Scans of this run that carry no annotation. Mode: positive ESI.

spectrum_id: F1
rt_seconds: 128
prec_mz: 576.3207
peaks:
  576.3215: 10000
  531.2722: 3525
  88.1138: 3264
  119.0864: 1394
  397.1986: 615
  263.1278: 517
  133.0650: 318
  411.1797: 276
  307.1171: 179
  235.1474: 107

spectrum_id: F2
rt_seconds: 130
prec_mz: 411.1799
peaks:
  310.1733: 10000
  411.1802: 9629
  133.0646: 5264
  351.2193: 1876
  277.1118: 1666
  351.1958: 1125
  370.2278: 770
  327.0763: 543
  324.2047: 541
  304.7021: 524
  296.1743: 517
  105.0706: 513
  243.1010: 468
  351.1881: 375

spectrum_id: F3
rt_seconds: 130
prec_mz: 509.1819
peaks:
  509.1876: 10000
  453.1182: 522
  492.2328: 457
  321.0296: 387
  436.1630: 308
  397.0541: 274
  303.0525: 205
  223.0503: 176
  479.1655: 172
  453.0962: 161
  379.1064: 153
  279.1097: 148
  492.2621: 131
  104.1069: 127
  449.2035: 125
  59.0657: 121
  184.0768: 120
  175.0206: 117
  380.0896: 115
  380.1143: 115
  335.1773: 108
  117.0090: 106

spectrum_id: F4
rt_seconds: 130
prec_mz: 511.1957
peaks:
  511.1938: 10000
  455.1345: 2278
  184.0736: 415
  493.3440: 250
  295.2022: 151
  104.1057: 143
  185.0771: 133
  410.1893: 79
  323.0399: 70

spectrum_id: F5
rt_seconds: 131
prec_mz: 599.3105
peaks:
  599.3096: 10000
  531.2695: 5717
  539.2875: 1574
  581.4538: 1476
  119.0865: 1163
  539.3478: 1122
  69.0479: 819
  397.2068: 776
  539.2460: 517
  319.2384: 480
  581.4829: 470
  538.2930: 387
  563.4915: 330
  263.1251: 293
  219.1803: 288
  59.0649: 281
  545.4922: 260
  597.5508: 204
  303.2269: 194
  133.0618: 193

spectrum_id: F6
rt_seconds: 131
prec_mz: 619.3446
peaks:
  88.1135: 10000
  89.1162: 1564
  559.4443: 615
  532.2748: 503
  617.4110: 423
  601.4678: 403
  559.3304: 392
  601.4355: 342
  559.3728: 301

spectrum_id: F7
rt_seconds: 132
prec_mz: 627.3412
peaks:
  627.3417: 10000
  97.0784: 1620
  610.4717: 791
  569.4078: 637
  301.2150: 432
  567.4006: 424
  591.4305: 346
  592.4728: 260
  569.2310: 255
  139.1237: 204
  526.3761: 163
  349.0529: 133
  59.0706: 123
  59.0634: 96
  567.3754: 85
  507.2648: 80

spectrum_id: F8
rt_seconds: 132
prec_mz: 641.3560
peaks:
  641.3544: 10000
  111.0917: 3529
  581.3644: 2300
  581.3994: 1150
  473.1553: 1038
  385.1971: 936
  521.2368: 817
  553.2670: 701
  623.4420: 670
  624.4915: 596
  360.2412: 340
  301.2198: 207
  623.4743: 149
  600.3833: 146

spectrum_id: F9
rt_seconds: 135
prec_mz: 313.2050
peaks:
  295.1942: 10000
  149.0235: 6875
  91.0555: 6104
  205.0860: 2059

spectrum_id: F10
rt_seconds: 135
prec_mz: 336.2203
peaks:
  295.1939: 10000
  319.2698: 763
  149.0270: 670
  253.1575: 421
  313.2018: 360
  313.2172: 360

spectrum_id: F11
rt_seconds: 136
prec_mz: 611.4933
peaks:
  551.4357: 10000
  295.1920: 9497
  594.4774: 7246
  576.4772: 4121
  611.5004: 3806
  558.4584: 3596
  576.4512: 2654
  280.2356: 1892
  279.2270: 986
  279.2440: 915
  450.3406: 845
  314.2424: 838
  551.2798: 818
  355.0614: 703
  551.3129: 701
  390.3421: 639
  540.4525: 578
  184.0764: 540
  355.2538: 516
  296.1935: 514
  404.3653: 500
  277.2224: 497

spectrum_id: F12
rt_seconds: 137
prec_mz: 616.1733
peaks:
  616.1733: 10000
  557.1632: 1226
  498.1465: 116
  337.2390: 95
  338.2484: 64
  614.5049: 57
  88.1120: 51

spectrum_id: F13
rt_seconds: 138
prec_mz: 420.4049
peaks:
  88.1139: 10000
  420.4059: 8916
  171.1363: 6997
  325.0350: 2515
  329.1621: 1931
  403.3083: 1515
  403.2454: 1426
  185.0786: 1396
  297.0114: 1223
  312.9999: 1099
  256.9438: 1067
  337.1754: 815
  335.1848: 812
  257.2131: 712
  129.0204: 706
  367.3248: 680
  149.0248: 650
  403.1378: 534
  385.2689: 522
  213.0758: 518
  149.0556: 433
  385.2869: 348

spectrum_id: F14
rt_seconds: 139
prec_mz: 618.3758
peaks:
  618.3772: 10000
  88.1133: 3530
  531.2763: 240
  337.2350: 149

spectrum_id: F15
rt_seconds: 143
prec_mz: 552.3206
peaks:
  552.3238: 10000
  88.1138: 2263
  449.2615: 1056
  331.1432: 410
  184.0729: 375
  535.3856: 265
  455.1350: 257
  465.2207: 223
  511.1899: 213
  235.1482: 187
  535.2830: 178
  534.4470: 152
  492.1885: 150
  517.4307: 141
  510.3605: 140
  499.4024: 134
  220.1225: 126
  517.4055: 111
  237.1782: 93
  119.0854: 86
  494.3796: 84

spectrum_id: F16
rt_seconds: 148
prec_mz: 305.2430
peaks:
  305.2428: 10000
  114.0626: 170
  263.1816: 155
  219.1270: 141
  107.0821: 131
  113.0627: 118
  221.1084: 71
  84.0804: 58

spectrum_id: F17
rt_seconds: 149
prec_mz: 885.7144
peaks:
  603.4620: 10000
  321.2089: 3794
  825.3529: 411
  825.4444: 411
  825.4971: 329
  825.5417: 329

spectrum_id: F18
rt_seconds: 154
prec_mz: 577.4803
peaks:
  532.2729: 10000
  577.4776: 4841
  119.0861: 2507
  559.4690: 1873
  398.2046: 952
  120.0899: 831
  531.2740: 727
  263.1268: 544
  264.1298: 386
  391.3607: 366
  435.3452: 353
  397.1990: 340
  133.0659: 336
  412.1862: 325

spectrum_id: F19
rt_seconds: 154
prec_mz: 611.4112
peaks:
  611.4073: 10000
  576.4634: 2715
  594.4784: 2544
  558.4600: 2020
  482.2504: 778
  593.4743: 480
  279.2266: 461
  295.2233: 406
  576.4946: 365
  594.1983: 288
  327.2210: 285
  553.2626: 278
  540.4524: 275
  491.3229: 262
  576.4390: 236
  59.0620: 212
  161.1305: 200
  279.2455: 197
  593.4640: 192
  524.3668: 180
  219.1770: 175
  413.3165: 160

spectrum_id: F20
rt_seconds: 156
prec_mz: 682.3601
peaks:
  682.3590: 10000
  637.3010: 1941
  581.2372: 1172
  525.1791: 240

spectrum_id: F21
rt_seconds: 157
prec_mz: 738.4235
peaks:
  738.4194: 10000
  102.1288: 3003
  637.2995: 1105
  581.2410: 384
  100.1131: 98

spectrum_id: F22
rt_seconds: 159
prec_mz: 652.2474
peaks:
  635.2837: 10000
  184.0789: 926
  592.1760: 646
  635.3437: 502
  599.5073: 325

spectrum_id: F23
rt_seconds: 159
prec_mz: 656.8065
peaks:
  639.3089: 10000
  637.3021: 6284
  583.2466: 4041
  656.8047: 2297
  581.2415: 1874
  654.3308: 980
  640.3126: 798
  582.2389: 737
  527.1868: 657
  525.1736: 570
  526.1880: 358
  638.3120: 306

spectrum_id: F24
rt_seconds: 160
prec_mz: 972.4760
peaks:
  637.2969: 10000
  654.3290: 2993
  972.4720: 2861
  581.2275: 1175
  336.1277: 392

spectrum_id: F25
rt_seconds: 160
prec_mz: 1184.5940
peaks:
  531.2720: 10000
  1184.5955: 7085
  548.2993: 1022
  637.3026: 496
  397.2009: 482
  654.3262: 301

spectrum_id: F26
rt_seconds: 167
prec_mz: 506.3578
peaks:
  506.3584: 10000
  88.1132: 4998
  489.2119: 952
  377.0905: 872
  433.1527: 806
  488.4131: 475
  471.2191: 454
  321.0287: 385
  446.1711: 312
  471.3752: 280
  489.2478: 218
  465.3135: 186
  444.0242: 181
  419.2591: 151

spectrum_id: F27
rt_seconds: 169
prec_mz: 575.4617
peaks:
  575.4614: 10000
  557.4556: 2957
  447.3419: 1088
  377.0864: 1078
  433.1540: 989
  539.4505: 807
  387.3756: 450
  539.4285: 447
  443.3489: 433
  557.4234: 424
  389.3395: 316
  88.1150: 279
  411.3216: 278
  521.4394: 261
  187.1460: 235
  403.3609: 206
  461.3376: 196
  461.3792: 196
  459.3632: 196
  59.0674: 158
  461.3619: 147
  255.2023: 146

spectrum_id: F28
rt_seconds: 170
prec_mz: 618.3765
peaks:
  618.3746: 10000
  88.1133: 4548
  531.2686: 373

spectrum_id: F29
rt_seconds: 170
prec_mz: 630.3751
peaks:
  630.3743: 10000
  531.2714: 4685
  100.1123: 1119
  119.0842: 723
  397.2022: 652
  133.0682: 262
  263.1255: 261
  411.1837: 253

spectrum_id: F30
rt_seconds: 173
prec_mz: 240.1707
peaks:
  127.0869: 10000
  85.0413: 4587
  240.1694: 4183
  223.1164: 1159
  198.0887: 1140
  198.1243: 1111
  195.1220: 1008
  180.9788: 908
  223.1548: 776
  153.1015: 643
  149.0232: 634
  84.0824: 631
  164.0791: 484
  155.1180: 471
  177.0547: 386
  88.1127: 380
  139.0863: 350
  181.0966: 345
  73.0295: 323
  198.1597: 323
  156.0748: 320
  163.0760: 302

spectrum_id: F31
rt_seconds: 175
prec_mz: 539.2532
peaks:
  539.2510: 10000
  159.0804: 2849
  522.4234: 1476
  483.1828: 1388
  231.0776: 929
  175.0144: 893
  504.4135: 856
  253.1232: 517
  107.0509: 493
  479.1934: 389
  522.4020: 232
  392.3755: 201
  223.1599: 190
  504.3793: 171
  243.0750: 158
  131.0808: 145
  131.0864: 131
  115.0537: 109
  287.1416: 86

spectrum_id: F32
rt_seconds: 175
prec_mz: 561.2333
peaks:
  561.2338: 10000
  543.4676: 316
  505.1738: 244
  543.4990: 189
  525.3777: 186
  113.0932: 173
  499.3506: 121

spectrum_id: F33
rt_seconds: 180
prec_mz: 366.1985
peaks:
  279.0927: 10000
  88.1130: 4709
  366.2007: 3633
  282.1826: 723
  201.0468: 701
  349.2797: 609
  223.1072: 570
  181.0638: 474
  324.1960: 357
  331.2593: 341

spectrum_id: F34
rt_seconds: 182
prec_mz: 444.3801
peaks:
  427.3079: 10000
  381.3682: 8744
  59.0630: 7818
  88.1151: 5912
  324.2331: 4537
  315.1758: 4472
  409.3619: 3186
  329.2936: 1715
  185.1148: 1714
  408.3787: 1273
  102.1293: 955

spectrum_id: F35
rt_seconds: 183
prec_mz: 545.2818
peaks:
  435.1647: 10000
  229.0027: 3303
  545.2773: 2937
  397.2047: 1419
  484.9568: 1411
  183.0447: 1156
  504.3063: 799
  147.0824: 777
  165.0331: 671
  510.3382: 643
  483.3544: 626
  133.1018: 616
  119.0886: 570
  303.2218: 496
  526.9992: 490
  500.2636: 478
  487.2362: 472
  233.0835: 326
  486.2943: 314
  485.2739: 314

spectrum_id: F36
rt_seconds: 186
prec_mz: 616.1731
peaks:
  616.1751: 10000
  557.1628: 1039
  599.5155: 293
  581.5026: 234
  281.2480: 132
  282.2500: 122
  563.4910: 102
  318.2726: 97
  319.2731: 93
  317.2704: 82
  498.1406: 78
  264.2377: 67
  498.1586: 51

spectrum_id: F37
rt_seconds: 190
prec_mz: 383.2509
peaks:
  323.2258: 10000
  383.2559: 4573

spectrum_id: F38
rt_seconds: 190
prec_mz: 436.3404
peaks:
  391.2867: 10000
  149.0231: 4837
  367.2730: 4010
  419.3225: 3567
  401.3387: 2684
  367.2938: 2098
  167.0341: 1982
  279.1683: 1567
  351.3111: 1564
  419.3644: 1281
  419.3077: 854
  183.9472: 849
  395.2857: 829
  275.1604: 691
  353.1773: 588
  113.1384: 554
  269.2401: 513
  419.2933: 427
  149.1358: 382

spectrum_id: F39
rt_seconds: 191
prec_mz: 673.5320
peaks:
  329.2426: 10000
  673.5297: 7280
  367.2794: 1996
  613.5049: 635
  389.2635: 575

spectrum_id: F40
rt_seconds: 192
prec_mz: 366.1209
peaks:
  279.0907: 10000
  88.1130: 4888
  201.0455: 1382
  223.1044: 1304
  324.2024: 1116
  349.2962: 994
  181.0590: 775
  282.1844: 670
  348.2901: 661
  325.2279: 639
  243.2140: 553
  239.1459: 548
  349.3229: 497
  195.1264: 495
  279.1416: 444
  131.0830: 406

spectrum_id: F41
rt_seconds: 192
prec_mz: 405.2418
peaks:
  323.2247: 10000
  275.1531: 793
  363.2325: 729
  165.1649: 614
  149.0228: 584
  387.3742: 565
  345.2198: 533
  322.2372: 515
  249.2590: 453
  327.9540: 346
  305.2724: 334

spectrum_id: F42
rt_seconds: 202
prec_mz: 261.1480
peaks:
  98.9770: 10000
  140.0012: 8311
  159.0288: 6521
  200.0535: 5716
  160.0382: 5110
  220.0613: 4495
  99.9816: 3823
  159.0006: 3821
  201.0605: 2626
  141.0038: 2199
  201.0818: 1909
  139.0083: 1191
  88.1145: 948
  100.9735: 677
  200.0215: 476
  160.0064: 426

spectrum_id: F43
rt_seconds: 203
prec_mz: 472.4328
peaks:
  102.1282: 10000
  472.4362: 8608
  413.2557: 4172
  413.2769: 3362
  414.2788: 2861
  437.3912: 1531
  301.1409: 1191
  419.3843: 1031
  414.2538: 559
  88.1145: 515

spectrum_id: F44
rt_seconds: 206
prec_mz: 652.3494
peaks:
  652.3495: 10000
  88.1125: 1635
  261.1086: 466
  262.1131: 314
  413.2606: 209
  593.1090: 167
  635.3751: 129
  262.1548: 111
  616.1426: 85
  575.1542: 82
  249.8869: 54

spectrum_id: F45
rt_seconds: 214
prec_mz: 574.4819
peaks:
  574.4741: 10000
  557.4537: 8950
  539.4442: 1449
  277.2154: 1094
  279.2307: 1071
  473.3596: 919
  521.4292: 598
  455.3533: 333

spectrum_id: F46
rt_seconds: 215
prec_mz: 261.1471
peaks:
  98.9767: 10000
  201.0601: 4411
  140.0064: 3769
  158.9980: 3515
  141.0073: 2207
  159.0307: 1841
  128.9575: 1808
  200.9368: 1129
  160.0337: 1007
  99.9734: 796
  202.1200: 755
  160.0091: 672
  160.0520: 672
  159.0364: 669
  99.9806: 663
  152.1055: 655
  99.9903: 531
  159.9972: 504
  243.1514: 414

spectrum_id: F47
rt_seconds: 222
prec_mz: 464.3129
peaks:
  447.2850: 10000
  74.0986: 7691
  464.3130: 3849
  423.3212: 3732
  181.0247: 860
  88.1138: 701
  447.3795: 468
  429.3753: 422
  165.0913: 358

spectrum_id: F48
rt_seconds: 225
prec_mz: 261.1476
peaks:
  98.9776: 10000
  201.0775: 7561
  159.0314: 4296
  141.0079: 4221
  158.9990: 3362
  99.9784: 2920
  159.9958: 2248
  141.0344: 2111
  220.0980: 1757
  139.9990: 1752
  142.0377: 1412
  220.1144: 1318
  160.0125: 1124
  160.0354: 910
  208.1623: 855
  201.0521: 840

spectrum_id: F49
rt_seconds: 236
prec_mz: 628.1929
peaks:
  371.1002: 10000
  628.1914: 8428
  355.0688: 8237
  445.1187: 2656
  223.0637: 2296
  266.9983: 1730
  281.0508: 1675
  341.0169: 1633
  429.0875: 1466
  593.1579: 980
  297.0818: 702
  611.1655: 639
  207.0312: 509
  241.0750: 355

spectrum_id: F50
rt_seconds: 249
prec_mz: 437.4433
peaks:
  392.2874: 10000
  88.1133: 6740
  149.0235: 6403
  437.4469: 5538
  150.0278: 2706
  167.0336: 1243
  350.3406: 1207
  280.1641: 858
  391.2801: 764
  168.0383: 761
  419.3893: 660
  396.2944: 600
  377.3178: 452
  279.1554: 433
  262.1546: 419
  113.1324: 416
  350.2144: 405
  420.3251: 379
  377.2130: 318

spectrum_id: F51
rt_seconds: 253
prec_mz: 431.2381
peaks:
  431.2389: 10000
  298.2829: 3982
  174.1490: 1597
  297.2785: 1316
  175.1523: 870
  414.3640: 826
  156.1403: 720
  88.1139: 549
  157.1399: 366
  98.0962: 354
  89.1164: 314
  413.3740: 297
  139.1270: 249
  103.1315: 247
  330.1645: 236
  368.9735: 218
  353.2031: 214
  102.1286: 197
  371.2272: 188

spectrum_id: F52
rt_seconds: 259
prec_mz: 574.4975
peaks:
  557.4598: 10000
  437.4337: 3845
  539.4485: 2581
  419.4208: 1947
  465.4300: 1769
  521.4365: 986
  359.2983: 735
  401.4192: 418
  556.4563: 412
  184.1464: 356

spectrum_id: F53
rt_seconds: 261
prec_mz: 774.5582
peaks:
  774.5569: 10000
  756.5511: 3855
  184.0724: 1387
  712.8505: 158
  714.3008: 139

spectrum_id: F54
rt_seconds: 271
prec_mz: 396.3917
peaks:
  59.0631: 10000
  396.3927: 9116
  88.1140: 745
  351.3481: 743
  338.3390: 634
  379.3498: 554
  354.1945: 519
  309.2135: 515
  309.1902: 424
  102.1280: 401
  295.1822: 400
  239.1424: 347
  313.1519: 336

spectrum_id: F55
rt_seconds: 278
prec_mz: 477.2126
peaks:
  417.1577: 10000
  335.1769: 4187
  361.0958: 2815
  279.1139: 2261
  271.2052: 1254
  223.0518: 1208
  305.0330: 1099
  215.1437: 787
  477.2181: 611
  213.1636: 306

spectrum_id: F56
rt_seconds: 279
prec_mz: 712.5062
peaks:
  694.3640: 10000
  621.3081: 8080
  88.1136: 3128
  643.2871: 2912
  644.2925: 2366
  712.5113: 1671
  89.1179: 1619
  565.2520: 762
  622.3221: 744
  509.1702: 471
  652.1392: 457
  92.0730: 422
  509.1906: 404
  90.1212: 382
  565.2241: 372
  512.1860: 354
  335.1702: 328
  74.0631: 327
  692.1418: 314
  668.3042: 308

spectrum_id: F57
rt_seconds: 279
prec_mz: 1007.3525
peaks:
  617.1948: 10000
  643.2859: 6694
  947.2468: 6499
  963.1724: 5732
  622.3060: 5596
  621.2926: 4604
  617.1705: 4590
  616.1760: 4421
  387.1963: 3635
  644.2912: 3350
  709.4218: 2812
  1007.3613: 2512
  859.2676: 2321
  387.2768: 2078
  621.3358: 1974
  387.2143: 1558
  215.1360: 1549
  842.3578: 1532
  133.9895: 917
  387.2338: 519
  386.9450: 519

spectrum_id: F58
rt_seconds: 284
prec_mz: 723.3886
peaks:
  102.1291: 10000
  622.3091: 5557
  103.1320: 2065
  621.3053: 1238
  510.1914: 335
  103.0882: 312

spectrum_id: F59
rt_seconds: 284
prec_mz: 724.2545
peaks:
  683.2282: 10000
  724.2552: 4260
  102.1291: 2161
  623.3105: 981
  103.1320: 781
  667.1979: 327
  621.3022: 322

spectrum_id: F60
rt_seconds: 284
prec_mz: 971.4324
peaks:
  350.3399: 10000
  351.3427: 7992
  643.2974: 6122
  971.4236: 5558
  621.3031: 4156
  622.2957: 2224
  639.3320: 1839
  621.3170: 1812
  883.3654: 1383
  659.2582: 1294
  638.3281: 1273
  351.1898: 1272
  622.3336: 1016
  565.2423: 968
  638.3478: 833
  645.3054: 739
  351.2093: 654
  565.2155: 553
  927.1909: 531
  683.2514: 507
  581.4440: 421
  413.2685: 355

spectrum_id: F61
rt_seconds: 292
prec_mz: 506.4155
peaks:
  506.4179: 10000
  88.1137: 8540
  116.1432: 1094
  471.2232: 444

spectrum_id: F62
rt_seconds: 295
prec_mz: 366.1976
peaks:
  279.0934: 10000
  88.1131: 4675
  366.1999: 3264
  201.0473: 833
  282.1806: 698
  265.1311: 458
  349.2954: 406
  279.1807: 358
  223.1047: 334
  324.1902: 322
  306.1711: 302

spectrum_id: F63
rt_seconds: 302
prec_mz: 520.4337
peaks:
  520.4340: 10000
  88.1138: 6328
  414.2653: 1637
  503.3044: 873
  102.1289: 446
  130.1587: 257
  386.2987: 238

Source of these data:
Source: Homo sapiens
Clinical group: scleroderma with PAH
Method: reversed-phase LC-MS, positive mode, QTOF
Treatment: rest
Material: plasma
Data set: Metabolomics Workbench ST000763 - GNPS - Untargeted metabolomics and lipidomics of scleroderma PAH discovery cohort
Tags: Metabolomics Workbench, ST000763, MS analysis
